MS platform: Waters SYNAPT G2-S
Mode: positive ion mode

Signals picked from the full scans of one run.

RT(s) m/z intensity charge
586 383.277 1.3e4 -
586 207.033 8.1e3 -
586 223.064 7.9e3 -
591 369.298 9.1e4 1
591 385.271 8.6e3 -
595 550.628 2.0e5 -
595 413.324 4.7e4 1
595 540.446 4.1e4 -
595 457.349 3.9e4 -
595 501.376 3.7e4 -
595 391.342 3.2e4 1
595 435.368 1.8e4 -
595 452.394 1.2e4 -
595 347.316 9.0e3 -
595 549.339 7.9e3 1
595 517.350 6.9e3 -
603 311.126 8.4e4 1
603 133.065 3.9e4 -
603 651.407 3.0e4 -
603 465.318 2.9e4 1
603 593.364 2.8e4 1
603 607.381 1.8e4 1
603 523.359 1.8e4 -
603 621.396 1.4e4 1
603 579.349 1.2e4 -
603 563.355 1.1e4 1
603 343.131 1.1e4 1
603 549.376 1.0e4 -
603 481.350 1.0e4 -
603 599.263 9.0e3 1
603 531.365 8.9e3 1
603 637.391 8.2e3 -
603 689.495 7.9e3 1
603 679.439 7.9e3 -
603 479.334 7.9e3 1
603 665.424 7.8e3 1
603 495.329 7.7e3 1
603 365.266 7.2e3 -
603 533.380 6.9e3 1
603 385.234 6.8e3 -
608 327.100 2.0e4 1
608 411.309 1.1e4 -
608 455.333 8.7e3 -
608 283.263 7.7e3 -
612 577.370 8.3e3 1
612 383.313 7.3e3 -
612 339.287 7.0e3 -
615 284.294 1.6e4 1
615 471.364 9.9e3 -
615 427.339 8.9e3 -
615 427.318 8.5e3 -
620 601.438 1.0e4 -
623 535.398 1.3e4 -
623 493.349 9.8e3 1
632 521.882 2.8e4 2
632 519.404 2.4e4 -
632 510.891 2.0e4 -
632 524.359 1.4e4 -
632 788.608 8.5e3 -
640 393.298 2.1e5 -
640 413.266 5.6e4 1
640 429.240 2.1e4 1
640 353.303 1.6e4 -
640 441.355 1.5e4 -
640 485.381 1.5e4 -
640 419.373 1.4e4 -
640 103.956 7.2e3 -
644 548.425 2.8e4 1
644 539.912 1.3e4 2
644 553.381 9.2e3 -
648 550.903 2.5e4 2
652 295.300 1.1e4 -
657 338.342 5.4e4 -
660 577.447 3.4e4 2
660 702.213 3.2e4 1
660 579.924 2.6e4 2
660 723.142 2.2e4 1
660 568.934 9.7e3 2
660 582.402 6.7e3 -
669 441.298 1.0e5 1
669 457.272 4.9e4 1
669 419.316 1.1e4 1
680 606.467 3.3e4 2
680 608.945 2.4e4 2
680 597.954 6.9e3 2
689 509.323 2.1e4 -
689 493.349 2.1e4 -
700 635.488 2.4e4 2
700 637.965 1.6e4 2
700 661.464 1.2e4 1
700 677.439 9.9e3 1
709 124.087 9.7e3 -
717 776.231 4.7e4 1
717 469.328 7.0e3 1
722 664.509 1.4e4 2
722 373.121 1.2e4 1
722 666.987 9.0e3 2
725 357.147 2.6e4 1
737 610.184 2.2e4 1
745 355.153 1.9e4 1
745 371.127 1.2e4 1
750 693.530 9.4e3 2
754 355.284 7.1e3 -
762 684.201 1.1e4 1
774 663.452 1.3e4 1
774 685.434 7.0e3 -
774 708.510 6.8e3 -
794 371.162 2.5e4 1
794 415.152 1.7e4 1
794 297.240 1.5e4 -
794 467.204 1.4e4 1
794 387.136 9.2e3 1
794 483.178 8.4e3 1
799 118.087 1.8e4 -
799 339.157 1.2e4 -
803 467.167 1.0e4 -
822 113.964 1.3e4 -
827 137.988 1.1e4 1
